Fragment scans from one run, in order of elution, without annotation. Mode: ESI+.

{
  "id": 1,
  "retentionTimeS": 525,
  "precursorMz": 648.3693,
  "peaks": [[107.0489,2296],[114.0363,1349],[122.0621,1580],[128.0522,1470],[133.0612,1896],[160.0413,6548],[174.0585,2649],[189.0684,6426],[190.0464,1592],[190.0738,2188],[192.0581,1482],[201.0588,1312],[217.0632,2856],[229.0570,1130],[235.0751,1422],[245.1848,1240],[255.0446,1312],[256.0473,1240],[275.0669,1398],[277.0990,1373],[323.1060,10000],[324.1045,3645],[331.0705,1385],[341.2564,1263],[349.0844,6841],[350.0901,2041],[369.2760,2467],[386.2904,1240],[387.2962,2939],[471.3418,1702],[472.3014,2041],[472.3505,1969],[473.3036,1447],[473.3751,1142],[631.3385,1179],[632.3465,1337]]
}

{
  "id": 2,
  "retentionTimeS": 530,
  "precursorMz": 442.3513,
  "peaks": [[95.0886,1565],[103.0422,1768],[110.1085,1197],[125.0551,1400],[126.8800,1179],[126.9714,1160],[130.0680,1068],[144.1009,1179],[145.0503,1694],[151.1069,1179],[155.1036,1068],[161.0993,1197],[169.0463,1068],[177.1555,1160],[185.1381,1124],[205.1242,1437],[212.0822,1234],[218.1226,1068],[222.1333,1160],[227.1742,1068],[230.1982,1215],[245.2161,1252],[247.1716,1142],[256.1805,1068],[281.1869,1179],[283.1871,1124],[300.1418,1142],[319.1214,1142],[322.0933,1086],[329.1984,1418],[332.1485,1124],[333.1564,1215],[349.0105,1197],[376.1668,1271],[397.2928,1271],[442.3470,10000]]
}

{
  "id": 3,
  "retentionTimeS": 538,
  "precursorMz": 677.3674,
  "peaks": [[119.9360,1366],[149.1317,1643],[155.0763,1525],[155.1406,1248],[165.1637,1208],[189.1570,1228],[193.2413,1287],[203.1778,1327],[213.1690,1228],[241.0257,1248],[247.1714,1287],[250.0674,1445],[263.2403,1208],[285.1303,1228],[292.1103,1387],[309.1094,1267],[327.0960,1267],[338.9901,1267],[355.1868,1584],[373.1578,1802],[383.1380,1248],[389.0356,1327],[403.3416,1366],[404.6800,1208],[463.1317,1208],[476.1841,1327],[501.3424,2515],[501.3804,3328],[504.2717,1703],[515.3138,2910],[515.3990,1307],[564.1019,1307],[578.7794,1248],[614.1360,1267],[675.2569,1426],[677.3674,10000]]
}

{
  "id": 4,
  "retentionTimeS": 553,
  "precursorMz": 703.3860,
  "peaks": [[48.0475,1013],[107.0843,955],[120.0761,851],[135.1147,851],[141.0896,955],[153.1691,866],[223.1685,896],[242.1258,969],[257.1295,955],[261.2127,1042],[290.1062,984],[315.0861,940],[316.6620,940],[319.1926,984],[324.2839,896],[328.9612,925],[336.3241,911],[337.2616,866],[339.2686,881],[340.0540,1322],[371.2638,881],[404.1728,866],[428.3900,955],[447.9783,1131],[459.4990,881],[499.6593,866],[502.3024,1101],[519.1428,1131],[538.4079,911],[542.3447,1381],[543.8224,896],[554.2225,1146],[575.2610,1028],[606.3293,925],[643.9948,1219],[703.3812,10000]]
}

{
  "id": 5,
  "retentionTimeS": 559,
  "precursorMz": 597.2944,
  "peaks": [[107.0761,3069],[125.0262,1287],[135.0437,3149],[135.1170,1248],[141.0716,1763],[163.0731,1346],[169.0650,1664],[172.0549,1465],[174.0657,1267],[189.1626,1287],[196.2065,1307],[197.0538,1267],[199.0748,1267],[201.0529,10000],[202.0584,3604],[219.1777,1346],[221.0565,1267],[223.0883,1307],[227.0734,4534],[231.1703,1307],[239.0329,1307],[283.0327,1267],[283.1135,1267],[286.1428,5405],[287.1452,2534],[287.8152,1921],[309.0756,2257],[312.1664,3801],[313.1657,1267],[325.0574,1366],[339.2859,1584],[413.3311,1327],[471.3450,1327],[474.7668,1366],[483.1932,1267],[492.1919,1366]]
}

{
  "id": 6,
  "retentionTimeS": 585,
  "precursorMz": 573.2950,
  "peaks": [[112.0770,7388],[130.0750,1660],[135.0435,6074],[149.0587,1923],[150.0997,1741],[154.1201,1437],[161.0590,1882],[173.0787,1396],[175.0386,1620],[193.1615,1356],[199.0683,1458],[201.0842,1396],[219.1310,2490],[222.0892,1478],[225.0930,1700],[235.2077,1377],[237.1597,1417],[245.0671,1335],[260.1266,3259],[281.0851,1377],[286.1461,2651],[312.1595,3704],[313.1614,1964],[317.0940,1498],[326.1662,1498],[329.0661,1335],[338.1825,1417],[340.1483,1802],[354.1843,1559],[403.1081,1417],[460.2120,10000],[461.2139,5122],[470.1909,1356],[488.2085,2693],[489.2081,2368],[573.2982,6885]]
}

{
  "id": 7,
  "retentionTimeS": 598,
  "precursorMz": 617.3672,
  "peaks": [[109.1283,996],[126.0226,1527],[130.0681,903],[138.0611,1089],[148.0085,983],[149.0172,1142],[167.0710,1913],[171.0188,890],[181.0117,1407],[198.9167,1102],[199.0195,2191],[251.2038,890],[256.2220,930],[270.9297,1010],[283.9624,1487],[301.1386,2617],[302.1451,943],[308.1809,956],[323.1202,1182],[335.1288,1873],[353.9559,943],[355.1835,956],[358.2507,996],[368.1071,956],[414.3042,1368],[441.3339,10000],[442.3329,3599],[443.3200,1155],[483.6699,1075],[527.2404,1010],[539.4648,1022],[540.0031,2695],[558.0124,1248],[558.0776,943],[606.2854,930],[617.3582,2245]]
}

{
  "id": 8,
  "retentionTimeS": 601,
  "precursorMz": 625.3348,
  "peaks": [[245.9326,309],[265.0076,325],[269.9373,332],[289.9476,329],[311.9497,335],[331.9546,341],[341.2979,325],[351.9570,316],[393.9722,702],[413.9797,571],[415.9724,383],[449.3010,577],[475.9818,593],[476.0132,568],[476.9974,332],[477.9901,609],[478.9816,545],[540.0088,1257],[541.0085,565],[558.0172,600],[622.0289,10000],[623.0304,4795],[623.0983,469],[623.3124,370],[625.3372,341]]
}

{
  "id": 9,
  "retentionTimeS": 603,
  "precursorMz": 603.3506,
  "peaks": [[109.0307,1473],[121.1013,1348],[132.0843,1516],[137.1242,1558],[149.1610,1578],[151.0760,4106],[155.0129,2274],[165.0878,1411],[183.1035,1453],[191.1821,4485],[203.1006,1348],[205.1231,1327],[221.1205,3706],[255.1191,1578],[267.2126,1537],[268.0418,1621],[286.2897,1558],[297.0574,1348],[301.1429,5454],[302.1549,2147],[305.1247,1348],[306.1359,1432],[313.1512,1769],[320.1379,1663],[325.2160,2316],[327.2289,2231],[328.2322,1368],[329.2015,1516],[335.0768,1853],[341.2098,1979],[341.3045,10000],[342.3108,5347],[356.1056,1368],[407.7612,1558],[457.3540,1348],[583.3828,1368]]
}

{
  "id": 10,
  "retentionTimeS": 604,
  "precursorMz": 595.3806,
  "peaks": [[88.0334,1210],[95.0847,1655],[112.0773,2029],[116.0689,1192],[119.0885,1282],[144.9930,1157],[148.0705,1210],[166.0862,1370],[192.1046,1583],[202.0603,1228],[230.1620,1192],[250.0808,1388],[251.1752,1263],[264.1378,1174],[270.9622,1121],[277.1056,1174],[278.7656,1174],[301.1427,3469],[302.1320,1121],[303.2317,1139],[306.2923,1334],[314.2083,1174],[319.2209,6104],[321.2448,1957],[331.2109,1334],[337.1702,1174],[341.1853,1174],[349.1664,1388],[425.3057,1317],[444.6731,1370],[483.1407,1228],[489.1054,1282],[491.7421,1210],[534.8391,1157],[592.5952,1566],[595.3796,10000]]
}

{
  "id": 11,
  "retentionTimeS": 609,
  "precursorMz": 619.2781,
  "peaks": [[125.9878,1119],[165.0906,1519],[246.9137,1025],[250.9042,1177],[269.9290,1604],[274.9323,1186],[289.9453,911],[290.9275,911],[291.9386,1433],[292.9240,911],[308.1257,2173],[309.1302,1433],[311.9422,1215],[319.2226,1167],[331.9468,2078],[332.9437,873],[334.1455,1727],[335.1360,1167],[343.2249,968],[351.9606,2362],[352.9482,1100],[373.9522,873],[391.9707,911],[393.9704,3113],[413.9763,2781],[415.9702,2068],[455.9853,3369],[475.9889,1708],[477.9880,4211],[478.9840,920],[524.5638,873],[540.0059,10000],[541.0076,1110],[558.0137,3633],[617.1855,1243],[619.2762,5293]]
}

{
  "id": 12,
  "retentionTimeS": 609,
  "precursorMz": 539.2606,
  "peaks": [[127.0927,340],[132.0818,313],[133.0820,331],[140.0643,349],[167.1108,308],[177.1236,340],[191.1799,426],[205.9240,308],[207.1781,431],[210.1166,327],[223.1148,322],[224.0987,354],[225.1048,894],[225.1379,580],[226.1053,753],[238.1084,1183],[239.1165,603],[241.1298,331],[243.1255,317],[245.1474,304],[252.1084,317],[253.1329,10000],[254.1385,2004],[256.1230,476],[270.1138,345],[271.1368,440],[272.1321,522],[287.2420,304],[292.1306,308],[299.1378,2385],[300.1451,635],[323.1606,304],[353.1928,317],[379.1176,435],[465.2043,317]]
}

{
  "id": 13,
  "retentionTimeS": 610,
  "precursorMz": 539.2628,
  "peaks": [[225.1020,1197],[226.1092,865],[238.1109,1335],[253.1332,10000],[254.1355,1815],[271.1442,318],[284.1165,321],[299.1378,3079],[300.1414,771]]
}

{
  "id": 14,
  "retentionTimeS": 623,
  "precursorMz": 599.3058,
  "peaks": [[104.1082,1422],[112.0772,2024],[131.0532,1711],[135.0447,2108],[153.1245,1180],[166.0863,2217],[227.0676,1072],[247.2482,1265],[251.1763,1326],[252.1716,1096],[265.2548,1085],[271.1477,1012],[283.2638,2505],[286.1505,1085],[298.1270,1180],[299.1360,1180],[299.2626,1241],[301.1394,3542],[302.1388,1265],[310.1406,1036],[313.1534,10000],[314.1561,1940],[315.1540,1085],[323.2586,1205],[327.2301,1157],[341.3059,2566],[342.3122,1169],[355.1880,1422],[366.1672,3469],[367.1710,1699],[393.1946,1169],[399.1282,1229],[486.2284,1301],[487.2230,1012],[487.2588,1036],[599.3106,3157]]
}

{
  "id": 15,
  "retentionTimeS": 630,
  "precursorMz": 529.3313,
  "peaks": [[103.8550,1062],[119.0162,10000],[120.0183,1062],[121.1002,1139],[122.0636,1042],[130.0493,6235],[136.0439,1796],[151.1046,1235],[162.0519,1062],[202.0520,3687],[204.0515,1139],[209.0538,1467],[216.1778,1081],[220.1825,1158],[225.1954,1158],[234.0170,1332],[248.0814,3438],[248.2309,1390],[257.1042,1235],[263.0827,1969],[265.0858,1525],[265.8270,1062],[266.2517,1100],[267.2549,1062],[270.0405,1081],[293.1852,1177],[295.1250,1081],[295.1899,1139],[313.2098,1120],[317.2071,1621],[320.0420,1081],[347.2787,1177],[399.1336,1255],[413.1794,1081],[462.2259,1177],[488.2490,1062]]
}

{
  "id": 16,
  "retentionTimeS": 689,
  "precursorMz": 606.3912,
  "peaks": [[107.0528,1418],[114.0626,1265],[122.0607,7896],[128.0530,1384],[140.0881,1248],[141.0117,1196],[146.0634,2444],[151.0752,7041],[163.1131,1658],[174.0576,8101],[175.0677,1641],[176.0544,1299],[189.0700,10000],[191.0834,7881],[191.1061,3401],[205.1214,1982],[219.1395,1948],[229.0674,2495],[240.2766,1521],[251.2037,1333],[257.1071,2256],[295.2991,2615],[299.1333,2273],[305.0936,1504],[323.1060,7998],[324.1081,1726],[327.2323,1914],[351.2485,1487],[353.2618,2427],[388.3199,1692],[389.3202,1931],[415.3533,2239],[416.3084,1179],[461.3028,1470],[588.4476,1675],[606.3950,3589]]
}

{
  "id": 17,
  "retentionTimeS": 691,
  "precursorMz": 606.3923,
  "peaks": [[65.9183,797],[122.0601,4309],[123.0641,1041],[126.0363,1152],[128.0510,1218],[135.0871,875],[151.0736,3311],[165.0896,1705],[174.0582,10000],[175.0570,1960],[175.0737,1351],[189.0675,7197],[190.0787,897],[191.0848,4097],[192.0797,1229],[205.1191,1528],[248.0946,842],[252.0710,809],[257.1159,1594],[275.1633,820],[277.0981,831],[293.0560,820],[295.2948,1938],[299.1327,809],[300.1421,2159],[323.1024,3865],[324.1114,1583],[327.2304,975],[351.2498,1141],[353.2640,1561],[388.3110,1218],[415.3439,1495],[415.3810,1052],[433.3030,797],[461.3333,919],[588.3906,1119]]
}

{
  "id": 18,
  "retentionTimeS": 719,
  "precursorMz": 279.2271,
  "peaks": [[85.9938,839],[91.0580,1060],[95.0841,1772],[97.1013,949],[105.0657,839],[115.0507,1060],[116.0616,918],[119.0885,934],[128.0604,1076],[142.9918,997],[147.1141,1140],[149.0231,10000],[155.0867,1234],[157.0903,934],[168.9273,934],[174.9085,1060],[177.1342,918],[179.0734,949],[184.9785,1108],[186.1302,1313],[189.0734,1044],[191.0776,2200],[192.0880,902],[201.0443,1693],[204.0770,981],[204.0969,1124],[205.1027,1313],[208.1119,918],[222.8537,886],[232.1201,854],[233.1358,1013],[234.1271,1852],[235.0578,854],[237.9895,934],[248.1412,1044],[277.1549,886]]
}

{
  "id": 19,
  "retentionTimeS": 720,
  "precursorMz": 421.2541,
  "peaks": [[105.0331,1433],[105.0689,1255],[107.0822,1165],[109.0964,950],[118.0863,896],[120.9679,950],[140.0738,968],[153.0532,1057],[155.0084,3262],[160.9403,914],[161.1194,1003],[168.0991,1201],[171.1376,10000],[171.8802,1075],[172.1362,3352],[173.0149,1057],[185.0056,1003],[200.9711,896],[201.1600,1147],[230.0685,932],[236.0555,1039],[286.8617,1039],[293.1101,986],[306.2401,914],[309.1375,932],[311.1258,1057],[319.1971,1129],[337.1994,914],[338.2258,914],[339.2062,2473],[346.1718,932],[355.1795,1398],[357.2015,932],[357.2880,968],[375.2448,914],[376.3364,950]]
}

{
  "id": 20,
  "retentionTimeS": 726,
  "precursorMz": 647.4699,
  "peaks": [[112.1199,845],[137.0624,885],[149.0249,1096],[157.9784,753],[163.1111,833],[164.9339,806],[173.1280,740],[180.9830,951],[181.0899,753],[191.0043,740],[194.0296,833],[202.8663,806],[233.2108,833],[259.1989,833],[264.2798,687],[265.1369,687],[265.2696,740],[280.2244,806],[302.1398,833],[303.0032,740],[313.2681,885],[315.2202,964],[327.2342,1083],[328.6797,700],[329.2408,714],[331.0010,714],[335.1544,1110],[343.2230,766],[376.1165,700],[379.0017,714],[388.3118,700],[389.0944,845],[465.2216,740],[491.7993,714],[560.3076,779],[647.4665,10000]]
}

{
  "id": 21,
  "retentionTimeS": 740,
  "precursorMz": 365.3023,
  "peaks": [[105.1167,684],[119.0798,700],[133.0959,1026],[136.0334,1172],[141.0612,847],[155.8819,928],[159.1173,814],[160.0438,994],[163.0325,684],[163.1112,928],[177.0867,798],[178.1357,1010],[184.1117,782],[193.1308,798],[196.9366,1058],[199.1072,863],[201.0275,749],[204.8815,733],[214.1337,912],[215.1792,928],[229.1528,782],[243.1629,700],[250.0392,733],[265.7846,863],[267.7813,880],[269.2242,945],[282.7189,1238],[326.2188,863],[327.2285,1694],[338.0065,749],[340.1587,994],[349.1404,1042],[363.1391,945],[363.1808,880],[363.2751,1108],[365.3020,10000]]
}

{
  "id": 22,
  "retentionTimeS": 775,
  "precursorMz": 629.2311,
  "peaks": [[95.0867,858],[105.0740,809],[131.0902,846],[132.0820,684],[146.0554,995],[159.1099,671],[187.1478,809],[199.0260,958],[217.1550,671],[233.0359,870],[242.1660,696],[278.0959,696],[301.1412,1032],[308.1635,671],[313.0820,671],[313.1242,734],[321.0417,734],[323.2825,746],[327.2225,709],[331.1033,10000],[332.1137,1927],[332.2936,821],[343.1061,5112],[344.1096,1754],[346.2312,684],[351.1455,671],[356.1994,746],[359.3087,895],[361.1006,696],[368.1947,945],[368.3054,671],[375.3224,696],[377.1932,659],[605.3802,870],[627.1603,746],[627.3565,671]]
}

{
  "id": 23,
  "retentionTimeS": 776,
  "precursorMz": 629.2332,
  "peaks": [[110.0584,799],[123.1177,862],[132.9423,751],[179.0389,735],[201.0276,1071],[211.0790,975],[217.1168,735],[238.0418,735],[246.0261,991],[247.1123,1022],[280.0549,911],[302.1321,767],[318.1777,862],[319.1180,847],[329.2063,831],[331.1030,10000],[331.2472,767],[332.1058,3738],[335.1404,751],[335.1731,958],[337.1520,767],[343.1000,5112],[343.1580,799],[344.0977,767],[345.1075,782],[346.1423,958],[351.2470,1038],[373.1620,847],[410.1006,942],[427.2141,847],[434.9522,895],[521.4278,831],[570.8974,862],[614.3685,911],[614.5109,815],[626.3987,815]]
}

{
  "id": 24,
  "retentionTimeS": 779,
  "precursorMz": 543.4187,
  "peaks": [[95.0575,989],[158.9694,1094],[165.1083,1146],[166.1026,1719],[190.1069,972],[191.0152,886],[197.0594,798],[201.0670,781],[204.1793,1007],[205.1205,1111],[227.1173,1372],[227.1443,955],[236.9634,886],[263.1663,938],[278.2017,1337],[282.2713,798],[289.1423,1059],[297.1909,920],[301.1309,1198],[305.0030,868],[343.1936,903],[354.2511,798],[373.1619,955],[376.0511,1077],[392.2061,1302],[403.2659,886],[404.0007,1024],[440.1703,851],[447.9360,851],[453.8959,833],[471.2219,938],[496.1643,1163],[497.3472,1267],[505.2958,886],[508.2760,920],[543.4182,10000]]
}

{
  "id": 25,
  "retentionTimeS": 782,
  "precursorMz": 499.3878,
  "peaks": [[115.0774,1011],[146.0842,1082],[149.1270,905],[162.9082,1011],[164.9952,993],[174.0920,993],[177.0880,1223],[184.0747,940],[184.8813,886],[192.1184,993],[202.9514,922],[217.1051,1383],[222.1186,1028],[231.0616,1205],[235.9609,1028],[236.1075,1117],[262.9568,975],[268.9374,1064],[301.2137,1277],[304.0839,958],[328.1288,922],[332.1993,1348],[345.1777,1082],[351.2161,1011],[352.2226,1117],[367.7370,975],[369.2404,922],[407.2234,940],[462.7942,922],[467.3896,1011],[476.0497,1205],[482.3722,1028],[485.4198,1082],[496.3947,905],[497.3784,940],[499.3946,10000]]
}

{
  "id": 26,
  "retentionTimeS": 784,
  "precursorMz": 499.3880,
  "peaks": [[110.0647,5717],[118.0713,6706],[142.9396,5494],[147.0323,6375],[158.9594,5494],[167.0365,5275],[184.0701,7472],[197.0511,5167],[217.0114,6814],[221.0948,5937],[221.1893,5606],[237.1227,6156],[245.1193,10000],[254.9159,5606],[260.9172,5056],[271.0277,5167],[273.1885,5386],[276.0774,6156],[286.1485,6264],[291.2313,8357],[319.0753,5056],[325.9397,7911],[335.2241,5275],[362.2913,5056],[367.2760,5167],[370.0048,5825],[370.2151,6264],[379.2768,6045],[396.7780,5275],[399.2962,7472],[402.1253,5056],[410.3663,6264],[423.7127,5386],[497.2432,5167],[497.2830,8572],[497.4759,5275]]
}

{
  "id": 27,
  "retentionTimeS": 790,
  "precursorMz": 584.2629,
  "peaks": [[227.1175,378],[286.1309,2094],[287.1339,387],[297.1227,458],[299.1395,10000],[300.1415,1736],[584.2616,427]]
}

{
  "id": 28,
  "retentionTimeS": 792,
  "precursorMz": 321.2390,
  "peaks": [[107.0881,6836],[109.1013,6836],[112.1242,7217],[115.0092,6582],[121.1057,7593],[135.1165,6836],[137.1304,7974],[138.0958,9238],[148.0754,7471],[148.1189,7090],[150.1239,7471],[155.0863,8228],[157.1005,7471],[161.1346,6582],[165.0898,7344],[173.1282,6201],[175.1137,6582],[179.1401,7471],[190.1207,7720],[201.1673,6709],[202.1693,6328],[204.8674,7471],[212.0071,6328],[214.1629,6582],[218.1931,8608],[234.1265,7344],[248.1665,6328],[263.2022,7344],[275.1865,6455],[284.3525,6709],[285.2649,6963],[285.7788,8989],[286.1822,6582],[303.2258,10000],[319.2601,7471],[321.2414,8354]]
}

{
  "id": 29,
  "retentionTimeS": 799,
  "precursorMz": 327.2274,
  "peaks": [[103.0725,701],[115.9607,1002],[123.0802,623],[130.9991,802],[132.0937,623],[143.0847,657],[144.9812,735],[145.0649,590],[159.0773,646],[166.0950,590],[168.1327,612],[189.0916,635],[192.8769,657],[197.1416,646],[201.8740,635],[202.8713,1136],[212.8559,646],[215.8851,713],[217.1315,757],[222.8717,635],[224.8614,657],[227.1833,913],[233.8985,936],[234.8996,657],[235.8972,1102],[256.2575,1002],[257.0690,668],[279.2439,869],[281.1971,1025],[282.2747,735],[283.2140,779],[284.2892,1415],[285.2822,1058],[309.2181,635],[325.2093,590],[327.2295,10000]]
}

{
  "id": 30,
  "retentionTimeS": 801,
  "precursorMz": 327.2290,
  "peaks": [[51.0583,532],[100.9585,497],[103.0725,523],[121.1005,709],[130.1251,541],[135.9663,497],[145.1033,541],[148.0778,603],[153.1246,620],[185.8800,585],[187.1672,523],[188.0680,550],[189.1201,594],[191.2021,638],[192.8739,594],[207.1212,603],[212.8779,754],[213.2418,594],[215.9206,692],[220.8791,1073],[221.1362,514],[225.8827,550],[228.9725,541],[230.8642,815],[232.8751,523],[238.8784,532],[239.1503,674],[243.8827,665],[245.8789,842],[284.2117,532],[284.2955,1782],[285.1743,514],[312.1261,523],[325.2084,1028],[325.2655,594],[327.2307,10000]]
}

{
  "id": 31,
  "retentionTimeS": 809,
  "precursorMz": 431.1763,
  "peaks": [[93.0758,529],[107.0514,529],[107.0905,685],[113.1072,666],[135.1170,705],[136.0822,539],[149.1319,519],[165.0907,852],[177.1238,529],[177.9793,558],[179.0629,676],[187.0172,617],[191.0018,558],[193.1031,724],[194.1184,627],[204.0914,607],[210.0551,519],[212.1258,548],[214.1222,529],[215.1486,548],[247.1342,568],[258.0643,627],[286.1990,676],[299.2025,627],[299.6944,558],[306.1290,588],[340.9877,568],[346.2311,548],[374.1688,646],[391.3015,745],[413.3192,568],[414.9818,813],[415.1454,529],[416.1753,774],[429.2759,539],[431.1794,10000]]
}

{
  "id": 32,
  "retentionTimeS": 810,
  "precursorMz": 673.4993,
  "peaks": [[137.1347,1520],[160.9679,1293],[186.0128,1361],[193.1144,1746],[215.1444,1383],[255.2556,1293],[263.2503,1565],[264.2682,1746],[278.1950,1270],[305.1004,1338],[324.8605,1361],[327.1251,1247],[330.3796,1338],[336.1455,1406],[345.0227,1270],[349.1443,1247],[351.2497,1746],[353.1559,1270],[355.2172,1247],[379.1607,1542],[379.2072,1270],[389.2595,1270],[403.1465,1315],[410.7772,1315],[528.7704,1338],[531.3010,1428],[547.9698,1247],[552.2916,1247],[581.3988,1361],[596.4196,1338],[629.4422,1338],[642.9236,1338],[649.4316,1224],[671.5041,2971],[671.6108,1406],[673.5000,10000]]
}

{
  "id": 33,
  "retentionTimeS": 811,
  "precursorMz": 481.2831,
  "peaks": [[118.9738,1188],[129.9934,984],[161.8269,1002],[200.0539,900],[211.1082,815],[215.1865,951],[234.1967,1240],[235.0797,866],[236.9363,1223],[243.0517,832],[253.0788,1019],[256.1173,1069],[269.2541,1155],[275.0746,849],[276.0910,951],[277.9702,1205],[284.9799,883],[292.0905,1256],[307.8986,934],[309.2569,866],[327.2225,1138],[331.1477,1002],[337.1707,1019],[337.3240,1104],[343.1721,1069],[345.2077,1053],[354.2853,832],[368.3553,1002],[382.6992,815],[425.1717,849],[461.3250,934],[462.7692,1121],[466.2650,1002],[470.2049,849],[479.3696,866],[481.2831,10000]]
}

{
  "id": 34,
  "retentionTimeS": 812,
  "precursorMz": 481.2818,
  "peaks": [[101.0584,690],[121.1036,968],[149.1295,809],[158.9971,1061],[166.9827,836],[171.1177,663],[173.1388,676],[177.1107,663],[184.0392,955],[187.1424,637],[201.0164,637],[217.1879,676],[246.9126,676],[275.0613,769],[288.0482,663],[298.0348,703],[308.1043,995],[316.0294,676],[324.2269,889],[343.2235,756],[344.1632,690],[351.0860,769],[379.2229,902],[383.2709,756],[398.0186,849],[408.2513,690],[425.3267,822],[433.2324,703],[435.2760,663],[438.3479,743],[464.1383,663],[468.3445,650],[473.1099,915],[478.1907,663],[478.3689,676],[481.2823,10000]]
}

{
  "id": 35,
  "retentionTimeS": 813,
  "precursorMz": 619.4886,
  "peaks": [[122.9921,931],[229.9827,698],[245.9345,840],[267.9403,731],[269.9407,823],[289.9397,1296],[290.0074,972],[291.2144,740],[292.9275,1064],[306.9366,740],[329.9542,1189],[331.9521,1072],[337.2424,1064],[339.2505,3484],[340.2550,1512],[351.9616,815],[352.9507,864],[353.9623,1396],[393.9697,2261],[395.9687,914],[411.9789,939],[413.9810,1979],[415.9689,1372],[418.9557,740],[455.9865,1405],[457.9762,856],[475.9886,2012],[477.9879,3416],[478.9820,1130],[496.0162,781],[540.0058,10000],[541.0016,1313],[558.0170,2319],[616.4869,806],[617.4780,3342],[619.4884,5610]]
}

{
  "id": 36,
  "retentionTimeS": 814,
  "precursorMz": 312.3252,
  "peaks": [[91.0547,1216],[114.9794,1020],[116.1097,662],[129.0657,1055],[130.0657,1002],[133.9780,805],[134.0977,662],[135.1170,715],[139.9798,1055],[155.0863,841],[170.8758,1216],[170.9954,698],[181.1570,876],[186.1755,930],[212.9806,841],[214.0637,984],[222.1482,1288],[224.1763,1503],[229.1620,787],[230.1338,751],[232.1385,912],[236.1198,787],[241.1092,1127],[250.1337,859],[255.1317,698],[256.2538,1020],[256.2792,787],[257.2602,715],[259.2055,734],[260.0671,966],[280.0948,787],[286.0711,680],[297.1773,859],[306.8701,948],[310.2957,859],[312.3276,10000]]
}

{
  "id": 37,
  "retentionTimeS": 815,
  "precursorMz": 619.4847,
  "peaks": [[125.9918,1775],[141.9503,904],[179.1267,904],[246.9280,1049],[268.9831,870],[269.9384,1127],[285.9423,1049],[287.9468,1306],[289.9455,1216],[291.9366,1306],[331.9555,1484],[333.9506,1283],[337.2344,1373],[339.2489,5547],[340.2532,1608],[351.9553,1517],[352.9421,1317],[353.9762,1227],[393.9689,3472],[395.9614,915],[413.9785,3091],[414.9545,1172],[415.9700,2512],[455.9851,1953],[456.9733,1038],[457.9876,1161],[475.9955,3091],[477.9903,3450],[494.0055,1239],[511.6248,971],[540.0048,10000],[541.0020,1920],[558.0125,3159],[591.2704,870],[617.4727,5181],[619.4905,5200]]
}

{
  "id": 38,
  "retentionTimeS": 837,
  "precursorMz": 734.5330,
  "peaks": [[142.0994,959],[157.1228,941],[177.1500,1070],[184.1469,1199],[187.1042,1236],[223.7390,1015],[284.8923,959],[299.1337,1458],[306.2854,1052],[332.1377,886],[370.0239,978],[373.7382,904],[374.2414,959],[377.2510,1088],[415.2971,904],[427.1525,1070],[433.3370,1107],[437.2727,1015],[444.1328,1365],[454.2948,7158],[455.2978,3340],[456.0329,1107],[456.1755,1033],[456.2965,941],[468.7701,1033],[506.3064,1144],[506.9954,922],[513.3167,1033],[573.4459,941],[613.3782,1015],[622.3854,959],[629.1379,1070],[657.4291,922],[729.6699,1015],[732.5889,1033],[734.5286,10000]]
}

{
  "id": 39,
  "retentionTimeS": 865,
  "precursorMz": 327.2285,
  "peaks": [[107.0824,791],[115.9664,1674],[117.9585,1310],[157.0159,817],[158.0762,843],[170.9878,817],[174.0975,843],[187.2269,739],[203.8873,804],[205.0156,778],[205.8846,739],[210.8867,765],[212.8736,739],[215.8904,1102],[216.8935,1284],[217.8823,1077],[220.8613,778],[228.1374,817],[230.8595,726],[232.8644,817],[233.8963,1025],[235.9186,830],[238.8748,1349],[242.8814,778],[243.8795,1154],[251.9046,1206],[253.9109,1077],[261.8932,2114],[263.8940,882],[266.1645,1064],[267.1772,778],[270.2793,986],[281.0975,765],[307.0517,739],[325.2150,1946],[327.2306,10000]]
}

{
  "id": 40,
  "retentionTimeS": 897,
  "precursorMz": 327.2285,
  "peaks": [[88.0913,629],[97.0642,763],[100.9505,683],[109.0619,683],[112.0779,776],[119.0882,923],[141.9931,736],[147.0420,750],[183.1180,803],[186.2197,683],[193.8665,670],[194.8669,709],[195.1389,857],[202.8658,1272],[210.1877,830],[210.8869,736],[211.8827,643],[215.8873,857],[217.8838,629],[223.8663,1017],[224.0931,750],[227.0157,790],[232.8812,670],[238.8833,723],[243.8785,683],[244.8802,763],[246.9128,696],[256.2698,656],[259.1320,629],[261.8943,1031],[263.0440,629],[263.8883,897],[273.2675,910],[283.2040,1071],[300.3452,709],[327.2291,10000]]
}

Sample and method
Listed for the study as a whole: Homo sapiens, Rattus norvegicus
Acquired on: maXis
Preparation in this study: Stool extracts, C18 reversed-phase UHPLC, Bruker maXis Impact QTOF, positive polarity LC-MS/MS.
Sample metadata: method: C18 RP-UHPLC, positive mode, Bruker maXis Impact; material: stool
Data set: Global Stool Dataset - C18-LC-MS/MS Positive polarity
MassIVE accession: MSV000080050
